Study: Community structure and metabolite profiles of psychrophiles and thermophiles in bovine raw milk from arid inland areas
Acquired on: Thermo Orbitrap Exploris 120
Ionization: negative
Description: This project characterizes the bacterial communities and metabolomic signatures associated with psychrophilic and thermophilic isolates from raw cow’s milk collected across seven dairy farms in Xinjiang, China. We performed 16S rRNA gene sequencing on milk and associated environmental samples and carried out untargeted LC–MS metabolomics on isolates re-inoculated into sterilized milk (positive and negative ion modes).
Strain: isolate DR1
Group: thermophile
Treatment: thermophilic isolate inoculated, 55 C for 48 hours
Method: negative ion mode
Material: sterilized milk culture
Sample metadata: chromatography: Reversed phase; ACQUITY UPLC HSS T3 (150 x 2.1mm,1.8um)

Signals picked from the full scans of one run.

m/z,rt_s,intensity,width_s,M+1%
291.1976,357,1.4e5,3,-
433.3183,357,6.3e4,6,-
544.2818,357,2.2e4,2,-
473.2436,357,2.2e4,4,-
749.5782,357,2.2e4,3,-
433.1947,358,2.5e4,6,-
739.3466,358,1.1e5,2,51
449.1749,358,4.1e4,1,-
539.1288,358,3.3e4,5,-
554.1798,358,2.9e4,9,-
516.1255,358,2.8e4,5,-
201.1139,358,2.3e4,2,-
551.1292,358,6.8e4,3,-
477.3447,358,5.5e4,6,-
799.3138,358,3.5e4,1,-
127.0153,358,3.2e4,16,-
817.3232,358,3.1e4,1,-
112.0521,358,3.0e4,4,-
164.0359,358,2.4e4,3,-
379.2541,358,2.3e4,3,-
554.2638,359,3.7e4,2,-
667.1023,359,3.3e4,6,-
370.3418,359,3.1e4,8,-
154.9478,359,2.9e4,15,-
727.0691,359,2.5e4,6,-
936.4469,359,2.4e4,3,-
257.0698,359,2.3e4,2,-
272.2321,359,7.1e4,11,-
353.1750,359,2.5e4,2,-
527.2448,359,1.9e5,3,35
577.1850,359,4.7e4,8,-
533.2283,359,3.1e4,2,-
112.9554,359,2.6e4,2,-
344.1123,359,4.3e4,1,-
629.0945,359,3.7e4,4,-
545.0797,359,3.3e4,4,-
194.9122,359,2.7e4,7,-
553.1448,360,2.1e5,3,23
656.1140,360,7.4e4,3,34
342.1154,360,5.4e4,1,-
632.1717,360,3.8e4,3,-
570.1353,360,3.3e4,2,-
821.5690,360,3.3e4,10,-
256.0730,360,3.2e4,2,-
231.1397,360,3.1e4,2,-
527.3194,360,3.1e4,4,-
473.0393,360,2.9e4,4,-
411.3855,360,2.7e4,5,-
576.1873,360,7.6e4,34,-
524.3015,360,6.2e4,4,-
341.2705,360,3.7e4,4,-
739.0485,360,3.5e4,3,-
359.0849,360,3.3e4,3,-
450.2639,360,3.3e4,3,-
528.0896,360,3.1e4,2,-
512.1010,360,2.5e4,2,-
784.1389,360,6.3e4,2,-
867.0742,360,5.1e4,3,-
397.0588,360,4.5e4,8,-
235.1711,360,3.8e4,2,-
129.0198,360,2.7e4,10,-
767.1498,361,2.3e5,3,24
579.3323,361,6.2e4,4,36
625.1374,361,5.9e4,3,-
325.0192,361,4.7e4,20,-
930.6112,361,3.9e4,20,-
510.1037,361,3.9e4,14,-
389.0775,361,3.8e4,3,-
839.0787,361,2.9e4,2,-
317.8910,361,2.8e4,4,-
371.0670,361,2.4e5,3,28
453.1141,361,1.4e5,7,18
554.3391,361,2.3e4,4,-
273.8921,361,2.1e4,4,-
396.2224,362,7.4e4,3,-
360.1940,362,6.0e4,2,-
325.2394,362,4.6e4,4,-
452.0731,362,2.9e4,2,-
341.1040,362,2.5e4,1,-
714.6272,362,2.2e4,3,-
858.4353,362,4.8e4,2,-
725.1593,362,2.6e4,2,-
669.0876,362,3.5e4,11,-
821.6342,362,3.1e4,1,-
576.1152,362,2.5e4,3,-
521.3710,362,5.3e4,5,-
696.4709,362,2.4e4,2,-
293.1619,363,2.5e5,2,-
329.1387,363,1.6e5,2,-
615.1428,363,9.0e4,4,39
331.1355,363,7.9e4,2,-
356.1576,363,4.6e4,2,-
271.1206,363,3.4e4,6,-
208.0984,363,3.0e4,3,-
663.5698,363,2.9e4,5,-
300.9999,363,2.8e4,3,-
850.6030,363,2.6e4,2,-
429.2329,363,4.6e4,3,-
348.2763,363,2.6e4,3,-
953.4007,363,4.1e4,2,-
307.2653,363,2.8e4,4,-
256.0737,363,2.6e4,2,-
688.4960,363,2.5e4,4,-
935.3907,364,1.7e5,2,71
671.4295,364,1.3e5,4,34
848.1509,364,7.2e4,2,-
803.0607,364,4.6e4,4,-
744.5558,364,4.5e4,4,-
731.1662,364,3.7e4,2,-
565.3974,364,3.6e4,5,-
114.0564,364,2.7e4,4,-
831.1614,364,2.2e5,2,30
573.2099,364,1.7e5,2,41
297.0481,364,1.6e5,3,-
720.1261,364,7.0e4,3,-
270.2164,364,4.1e4,4,-
702.5155,364,4.0e4,12,-
767.5449,364,3.8e4,8,-
325.1853,364,3.3e4,2,-
408.2191,364,3.2e4,6,-
815.4385,364,3.0e4,8,-
931.0866,364,5.1e4,2,-
562.3090,364,5.0e4,10,-
146.9940,364,4.2e4,13,-
734.5727,364,3.2e4,8,-
821.1314,364,2.4e4,1,-
213.0261,364,3.0e4,2,-
185.0825,364,2.3e4,2,-
641.0930,365,4.5e4,33,-
523.3063,365,3.7e4,1,-
607.1285,365,3.5e4,2,-
689.0882,365,3.4e4,2,-
339.2547,365,3.3e4,3,-
221.1553,365,3.3e4,6,-
214.8599,365,2.9e4,4,-
906.5457,365,2.7e4,3,-
952.7402,365,2.0e4,3,-
634.1478,365,5.5e4,3,-
528.1837,365,4.8e4,16,-
181.0723,365,3.7e4,11,-
532.1321,365,3.6e4,2,-
100.9362,365,3.2e4,3,-
460.2076,365,2.4e4,2,-
512.0756,365,2.0e5,6,39
469.1089,365,1.5e5,3,-
467.1263,365,1.0e5,33,-
603.1393,365,5.3e4,6,-
353.2163,365,5.2e4,3,-
635.1535,365,4.9e4,9,-
665.1043,365,4.5e4,19,-
783.3719,365,4.1e4,2,-
393.0177,365,4.1e4,7,-
331.2055,365,4.0e4,2,-
500.2796,365,3.7e4,4,-
609.4246,365,3.6e4,4,-
202.0444,366,4.0e4,27,-
397.2032,366,2.6e4,3,-
869.6487,366,2.4e4,2,-
843.5963,366,4.9e4,19,-
753.3737,366,3.9e4,3,-
752.3758,366,3.1e4,3,-
136.8992,366,2.6e4,3,-
514.0723,366,1.4e5,6,-
667.1545,366,6.3e4,11,-
196.9040,366,4.0e4,6,-
611.1634,366,3.9e4,2,-
686.4796,366,3.6e4,14,-
500.0740,367,2.5e5,46,46
525.0949,367,2.0e5,42,-
429.2153,367,4.0e4,1,-
213.1502,367,2.7e4,4,-
154.9479,367,2.1e4,2,-
895.1735,367,1.5e5,3,24
159.9396,367,7.7e4,39,-
679.1544,367,5.9e4,4,-
153.0198,367,4.2e4,2,-
350.0410,367,3.8e4,4,-
592.4685,367,3.8e4,29,-
194.9122,367,2.3e4,5,-
355.1957,367,1.1e5,3,-
867.0737,367,4.1e4,3,-
183.0053,367,3.7e4,30,-
298.2479,367,3.4e4,5,-
160.9399,367,2.5e4,3,-
271.1209,367,2.5e4,3,-
321.2115,367,2.1e5,2,-
441.1026,367,2.0e5,35,-
912.1639,367,3.4e4,2,-
395.2273,367,3.0e4,2,-
495.1567,368,2.2e5,3,30
346.2606,368,1.0e5,2,-
562.3279,368,7.3e4,2,-
138.9711,368,3.7e4,3,-
408.2191,368,2.8e4,2,-
306.1882,368,8.8e4,3,-
784.1385,368,5.5e4,4,-
829.5821,368,4.3e4,19,-
657.1945,368,3.5e4,4,-
740.5255,368,3.4e4,7,-
632.1717,368,3.3e4,3,-
